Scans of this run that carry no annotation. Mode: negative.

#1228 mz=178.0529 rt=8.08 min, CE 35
59.013  0.50
60.035  0.31
71.013  0.73
85.028  0.33
87.008  0.69
90.046  1.00
90.922  0.30
91.049  0.46
108.932  0.38
125.024  0.33
128.154  0.29
158.987  0.36
167.999  0.37

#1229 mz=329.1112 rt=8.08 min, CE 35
102.055  0.30
128.034  0.33
146.045  1.00

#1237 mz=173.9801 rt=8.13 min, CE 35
58.028  0.19
59.012  0.13
71.012  0.06
88.039  1.00
112.039  0.06
114.018  0.16
115.002  0.14
130.050  0.24
156.029  0.05

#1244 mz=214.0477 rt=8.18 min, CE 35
78.958  0.59
140.010  1.00
152.995  0.25
214.048  0.39

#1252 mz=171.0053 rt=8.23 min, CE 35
58.028  0.16
59.012  0.12
71.012  0.06
88.039  1.00
96.992  0.04
112.039  0.06
114.018  0.16
115.002  0.15
130.049  0.25
156.029  0.05

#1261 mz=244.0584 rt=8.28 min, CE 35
60.992  0.65
78.958  1.00
95.960  0.27
96.968  0.70
122.984  0.26
152.011  0.18

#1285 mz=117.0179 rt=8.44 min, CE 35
73.028  1.00
74.031  0.09
99.007  0.09
117.018  0.23

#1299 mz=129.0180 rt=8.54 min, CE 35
71.012  0.11
88.039  1.00
114.018  0.07
115.002  0.28

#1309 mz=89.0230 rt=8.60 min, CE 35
59.013  0.18
72.025  0.05
74.989  1.00
75.961  0.08
80.950  0.05

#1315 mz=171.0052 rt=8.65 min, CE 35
78.958  1.00
96.959  0.05
96.968  0.17
171.005  0.09

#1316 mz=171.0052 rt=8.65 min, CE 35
58.029  0.17
59.013  0.13
71.012  0.10
78.958  1.00
88.039  0.74
96.968  0.06
111.007  0.15
112.039  0.04
114.018  0.11
115.002  0.11
130.050  0.19
154.947  0.32
154.959  0.08

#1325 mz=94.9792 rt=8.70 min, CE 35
76.969  1.00
94.979  0.54

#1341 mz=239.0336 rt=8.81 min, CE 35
124.006  1.00

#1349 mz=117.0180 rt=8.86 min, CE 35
73.028  1.00
74.031  0.10
99.007  0.09
117.018  0.25

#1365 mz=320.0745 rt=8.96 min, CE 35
78.958  1.00
96.968  0.50
138.979  0.07
140.010  0.08
187.041  0.05
205.051  0.21
206.055  0.05

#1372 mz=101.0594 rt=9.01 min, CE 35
57.033  0.17
59.012  1.00
59.049  0.04
60.008  0.47
73.028  0.04

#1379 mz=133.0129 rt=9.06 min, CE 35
71.012  0.42
72.016  0.05
72.992  0.08
89.023  0.07
115.002  1.00
116.006  0.16
133.013  0.39

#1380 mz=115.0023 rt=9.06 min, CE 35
71.012  1.00
72.016  0.11
115.002  0.09

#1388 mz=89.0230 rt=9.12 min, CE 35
51.993  0.05
59.012  0.14
74.989  1.00
75.961  0.12

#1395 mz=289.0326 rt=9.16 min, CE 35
78.958  0.18
87.007  0.05
96.968  1.00
138.979  0.05
199.000  0.05

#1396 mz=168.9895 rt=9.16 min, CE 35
78.958  1.00
96.968  0.35
168.989  0.04

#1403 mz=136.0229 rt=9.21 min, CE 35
73.019  0.28
73.995  0.05
74.023  0.15
74.999  0.04
78.958  0.05
118.012  1.00
119.016  0.06
136.023  0.41

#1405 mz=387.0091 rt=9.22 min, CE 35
78.958  0.15
96.968  1.00
138.979  0.05
199.000  0.16
289.032  0.10

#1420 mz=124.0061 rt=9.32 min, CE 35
78.928  0.02
79.956  0.44
124.006  1.00

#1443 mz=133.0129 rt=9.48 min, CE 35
71.012  0.45
72.016  0.06
72.992  0.09
89.023  0.06
115.002  1.00
116.006  0.19
133.013  0.40

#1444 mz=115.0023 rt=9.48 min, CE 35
68.994  0.08
71.012  1.00
71.049  0.09
72.016  0.07
115.003  0.14

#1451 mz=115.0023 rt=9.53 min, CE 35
59.013  0.10
60.992  1.00
72.968  0.44
73.028  0.94
74.023  0.16
74.992  0.17
86.006  0.10

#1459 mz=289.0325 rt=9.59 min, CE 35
78.958  0.20
87.007  0.11
96.968  1.00
115.002  0.04
131.081  0.13
132.029  0.12
138.979  0.05
156.076  0.04
173.103  0.08
199.000  0.06

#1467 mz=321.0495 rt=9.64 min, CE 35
78.958  0.65
96.968  1.00
130.933  0.28
220.271  0.30

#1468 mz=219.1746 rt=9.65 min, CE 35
219.076  0.01
219.098  0.01
219.140  0.01
219.175  1.00
219.264  0.01

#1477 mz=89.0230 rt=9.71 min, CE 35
59.012  0.21
72.992  0.07
74.989  1.00
75.961  0.14

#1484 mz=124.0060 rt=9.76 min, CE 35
79.956  0.45
124.006  1.00

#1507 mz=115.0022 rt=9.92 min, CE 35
68.994  0.15
71.012  1.00
71.049  0.11
88.936  0.06
115.002  0.07

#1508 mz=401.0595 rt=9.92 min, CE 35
58.028  0.06
96.008  0.54
96.959  0.11
128.034  1.00
146.045  0.26
155.045  0.14
182.045  0.28
226.035  0.12
285.072  0.20

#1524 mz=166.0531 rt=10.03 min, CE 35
68.994  0.14
79.956  0.35
80.964  0.03
122.032  0.02
166.053  1.00

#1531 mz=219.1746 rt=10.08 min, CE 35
78.958  0.01
219.175  1.00

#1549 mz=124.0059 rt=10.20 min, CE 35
66.356  0.08
77.156  0.08
79.956  0.30
90.756  0.07
96.149  0.08
106.270  0.09
124.006  1.00

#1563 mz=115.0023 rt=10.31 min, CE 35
68.994  0.10
71.012  1.00
71.049  0.11
79.033  0.05
115.003  0.09

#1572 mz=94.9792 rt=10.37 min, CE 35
76.969  1.00
94.979  0.61

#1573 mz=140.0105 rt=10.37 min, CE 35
74.992  0.14
78.958  1.00
140.010  0.08

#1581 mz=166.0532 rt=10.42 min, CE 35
68.994  0.13
78.958  0.29
79.956  0.35
80.964  0.03
122.966  0.02
166.053  1.00

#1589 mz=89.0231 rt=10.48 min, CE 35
59.012  0.21
72.991  0.07
74.989  1.00
75.961  0.09

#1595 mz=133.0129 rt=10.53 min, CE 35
59.013  0.08
71.012  0.46
72.992  0.08
87.008  0.05
89.023  0.08
90.970  0.15
103.002  0.09
115.002  1.00
116.006  0.12
133.013  0.43

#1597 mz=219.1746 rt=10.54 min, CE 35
96.959  0.04
98.955  0.02
219.175  1.00

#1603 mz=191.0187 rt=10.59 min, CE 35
85.028  0.30
87.007  0.49
111.007  1.00
112.011  0.14
129.018  0.07
191.019  0.07

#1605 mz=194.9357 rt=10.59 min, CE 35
96.959  1.00
114.018  0.10

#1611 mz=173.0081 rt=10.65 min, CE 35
85.028  1.00
86.031  0.12
111.007  0.28
129.018  0.13
154.946  0.27
154.959  0.08

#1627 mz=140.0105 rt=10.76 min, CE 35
74.992  0.32
78.958  1.00
140.011  0.06

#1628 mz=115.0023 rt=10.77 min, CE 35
68.995  0.10
71.012  1.00
71.049  0.14
115.002  0.15

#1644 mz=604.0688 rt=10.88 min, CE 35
52.064  0.11
72.933  0.10
78.958  1.00
85.954  0.14
96.968  0.25
135.099  0.13
150.041  0.31
158.924  0.38
272.955  0.26
344.040  0.15
424.005  0.23
440.457  0.16
520.544  0.14

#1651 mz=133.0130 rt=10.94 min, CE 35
66.981  0.05
68.994  0.05
71.012  0.50
72.992  0.07
89.023  0.07
90.970  0.14
115.002  1.00
116.006  0.13
133.013  0.32

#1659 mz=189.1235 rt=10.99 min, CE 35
85.028  0.32
87.007  0.52
88.011  0.04
111.007  1.00
112.011  0.13
129.018  0.06

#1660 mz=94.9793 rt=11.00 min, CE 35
76.969  1.00
94.979  0.56

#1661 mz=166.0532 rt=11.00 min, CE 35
68.994  0.12
79.956  0.36
80.964  0.03
122.032  0.02
122.966  0.04
140.977  0.02
166.053  1.00

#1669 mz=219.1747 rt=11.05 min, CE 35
219.079  0.01
219.103  0.01
219.132  0.01
219.175  1.00
219.209  0.01
219.259  0.01

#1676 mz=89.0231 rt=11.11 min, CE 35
50.143  0.05
59.013  0.22
74.989  1.00
75.961  0.12
83.283  0.06

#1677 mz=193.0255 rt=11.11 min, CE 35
74.999  0.04
75.008  0.11
78.958  0.31
87.008  0.04
87.035  0.17
88.011  0.16
88.039  0.16
89.014  0.14
90.017  0.05
96.959  0.14
96.968  1.00
112.011  0.04
113.014  0.05
114.018  0.78
115.021  0.26
129.019  0.05
136.033  0.04
176.894  0.35
176.928  0.32

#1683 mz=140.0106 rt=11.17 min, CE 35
74.992  0.72
78.958  1.00
140.010  0.08

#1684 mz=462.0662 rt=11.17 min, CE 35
78.958  0.93
96.968  1.00
115.002  0.04
134.046  0.35
211.000  0.05
250.057  0.10
266.089  0.06
346.055  0.07

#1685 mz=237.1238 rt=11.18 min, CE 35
53.917  0.01
60.086  0.02
61.091  0.01
61.987  0.03
78.958  0.10
96.968  0.03
131.081  0.06
166.053  0.16
193.134  0.11
200.900  0.02
218.910  0.05
219.094  0.02
237.124  1.00

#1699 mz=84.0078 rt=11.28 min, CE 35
56.523  0.97
62.607  0.92
69.858  0.99
82.085  0.99
84.008  1.00

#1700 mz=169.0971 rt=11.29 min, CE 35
78.958  0.75
96.968  0.18
106.933  0.08
125.096  0.12
132.857  0.10
169.097  1.00

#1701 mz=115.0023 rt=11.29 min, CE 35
68.994  0.10
71.012  1.00
71.049  0.12
74.993  0.09
115.002  0.12

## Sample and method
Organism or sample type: Mus musculus
Instrument: Thermo Q Exactive Orbitrap
Study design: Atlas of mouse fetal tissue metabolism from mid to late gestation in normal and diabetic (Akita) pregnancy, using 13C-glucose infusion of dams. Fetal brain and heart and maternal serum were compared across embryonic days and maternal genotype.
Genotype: Akita diabetic dam
Treatment: 13C-glucose infusion of dam for 3 hours
Health: diabetic pregnancy (hyperglycemic)
Material: fetal brain
Time: embryonic day 18
Title: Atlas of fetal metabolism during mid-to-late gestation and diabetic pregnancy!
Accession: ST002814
